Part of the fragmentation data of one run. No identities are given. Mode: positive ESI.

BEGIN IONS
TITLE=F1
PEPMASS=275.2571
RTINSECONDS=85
196.094 122
195.087 999
139.064 36
138.065 419
123.080 37
79.022 26
END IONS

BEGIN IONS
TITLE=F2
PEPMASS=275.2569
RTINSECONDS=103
196.089 123
195.087 999
163.028 29
154.062 43
138.065 349
END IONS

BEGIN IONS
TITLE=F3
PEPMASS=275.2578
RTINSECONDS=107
196.089 136
195.087 999
149.093 34
139.071 52
138.065 425
110.073 45
END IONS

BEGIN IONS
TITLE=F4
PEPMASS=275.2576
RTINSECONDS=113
203.006 34
196.089 132
195.087 999
139.067 55
138.065 496
END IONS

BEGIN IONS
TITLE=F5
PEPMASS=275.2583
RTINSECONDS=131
196.090 107
195.088 999
138.066 484
110.071 41
END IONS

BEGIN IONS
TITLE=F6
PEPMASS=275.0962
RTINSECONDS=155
228.111 41
204.110 56
199.081 42
196.092 139
195.087 999
149.062 46
139.070 45
138.065 300
132.959 47
END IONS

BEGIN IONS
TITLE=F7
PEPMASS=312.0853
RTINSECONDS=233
245.104 118
218.025 66
157.080 75
156.078 999
156.012 328
155.068 65
154.062 98
149.060 89
108.045 327
92.050 108
END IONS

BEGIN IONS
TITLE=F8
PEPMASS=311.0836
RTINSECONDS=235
311.084 148
245.105 96
218.025 74
173.059 76
156.078 999
156.012 350
155.069 86
154.062 117
108.045 455
92.050 102
END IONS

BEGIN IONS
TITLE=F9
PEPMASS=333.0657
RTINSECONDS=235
333.065 27
150.063 160
149.060 999
106.038 63
105.035 330
101.061 25
END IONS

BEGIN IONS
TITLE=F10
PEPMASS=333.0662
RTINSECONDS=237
150.065 104
149.061 999
137.095 26
109.067 22
105.035 282
END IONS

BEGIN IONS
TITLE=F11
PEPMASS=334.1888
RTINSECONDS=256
195.092 23
159.119 28
150.063 161
149.060 999
109.068 24
105.034 246
97.065 32
END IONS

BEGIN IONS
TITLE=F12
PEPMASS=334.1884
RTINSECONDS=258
150.062 108
149.060 999
131.073 44
123.081 48
121.100 31
109.064 56
106.038 29
105.034 284
101.061 24
97.063 36
END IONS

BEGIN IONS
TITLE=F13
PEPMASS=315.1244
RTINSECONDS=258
183.060 44
150.067 111
149.060 999
123.081 56
123.044 39
121.103 51
113.097 48
105.033 269
101.059 62
97.066 60
END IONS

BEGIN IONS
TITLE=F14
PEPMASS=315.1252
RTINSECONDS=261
177.092 42
169.090 47
150.064 115
149.059 999
131.069 45
123.080 78
105.034 390
97.067 64
END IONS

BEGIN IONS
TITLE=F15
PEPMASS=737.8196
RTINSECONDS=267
217.084 443
201.125 342
173.093 202
129.103 999
120.082 868
104.054 353
102.056 329
86.098 586
84.082 357
84.046 187
END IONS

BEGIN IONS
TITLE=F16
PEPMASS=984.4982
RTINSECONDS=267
477.171 452
459.160 450
243.082 479
217.084 999
201.089 695
173.093 372
129.104 716
120.082 570
104.054 689
86.098 698
END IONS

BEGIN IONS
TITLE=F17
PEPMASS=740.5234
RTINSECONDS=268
217.084 519
201.125 362
173.093 188
129.103 999
120.082 889
104.054 334
102.056 314
86.098 632
84.082 302
84.046 162
END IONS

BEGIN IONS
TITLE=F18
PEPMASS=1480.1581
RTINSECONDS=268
703.344 348
591.259 326
590.257 946
477.170 999
459.158 567
362.141 411
261.093 427
243.083 414
201.088 342
104.053 377
END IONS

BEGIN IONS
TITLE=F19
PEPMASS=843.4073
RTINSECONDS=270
217.084 633
201.125 361
201.089 254
173.093 280
129.103 999
120.082 785
104.054 497
102.056 296
86.098 661
84.083 255
END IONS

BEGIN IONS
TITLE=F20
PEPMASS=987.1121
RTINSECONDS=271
477.172 436
459.160 375
243.082 505
217.084 999
201.125 359
201.089 621
129.104 681
120.082 561
104.054 691
86.098 784
END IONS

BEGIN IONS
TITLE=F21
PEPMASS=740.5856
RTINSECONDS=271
243.081 174
217.084 482
201.125 334
173.093 254
129.103 999
120.082 955
104.054 284
102.056 315
86.098 559
84.083 372
END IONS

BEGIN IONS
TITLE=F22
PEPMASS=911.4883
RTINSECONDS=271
243.082 377
217.085 999
201.126 396
201.089 459
173.094 311
129.103 920
120.082 691
104.054 666
102.056 357
86.098 710
END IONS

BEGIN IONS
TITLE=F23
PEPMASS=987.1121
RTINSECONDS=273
477.172 386
459.160 396
243.081 534
217.084 999
201.090 652
173.094 387
129.103 759
120.082 705
104.054 798
86.098 738
END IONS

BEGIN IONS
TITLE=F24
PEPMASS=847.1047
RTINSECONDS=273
243.083 325
217.084 774
201.125 376
201.090 332
173.094 314
129.104 999
120.082 828
104.054 516
102.057 287
86.098 721
END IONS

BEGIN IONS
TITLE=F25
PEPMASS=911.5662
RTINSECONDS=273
243.083 417
217.085 871
201.126 379
201.089 512
173.094 342
129.103 999
120.082 716
104.054 663
102.056 292
86.098 791
END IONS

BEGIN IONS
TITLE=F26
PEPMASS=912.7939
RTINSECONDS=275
243.083 489
217.084 999
201.125 467
201.089 498
129.103 978
120.082 781
104.055 697
102.056 367
86.098 926
84.083 314
END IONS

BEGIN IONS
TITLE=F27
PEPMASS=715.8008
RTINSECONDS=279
443.266 274
159.093 430
136.077 537
129.104 999
120.082 681
110.072 630
86.098 470
84.083 326
84.046 350
72.083 211
END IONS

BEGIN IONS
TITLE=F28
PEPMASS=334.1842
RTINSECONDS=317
155.069 30
150.062 169
149.059 999
139.009 32
131.073 40
121.060 31
111.043 38
109.064 57
105.033 257
97.067 61
END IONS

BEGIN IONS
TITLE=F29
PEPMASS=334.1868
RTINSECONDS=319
150.062 153
149.059 999
139.076 32
123.081 29
111.046 31
107.087 31
106.038 36
105.034 223
97.066 33
END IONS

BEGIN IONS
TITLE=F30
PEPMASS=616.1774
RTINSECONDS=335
616.179 999
614.182 72
559.174 27
558.168 131
557.165 310
555.169 24
540.011 9
498.147 17
477.995 11
195.086 19
END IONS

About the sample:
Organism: Rattus sp.
Acquired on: maXis
Preparation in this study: C18 reversed-phase UHPLC with Bruker maXis Impact, positive polarity LC-MS/MS.
Sample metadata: extract: dilution 1X; material: pelvic floor muscle
Data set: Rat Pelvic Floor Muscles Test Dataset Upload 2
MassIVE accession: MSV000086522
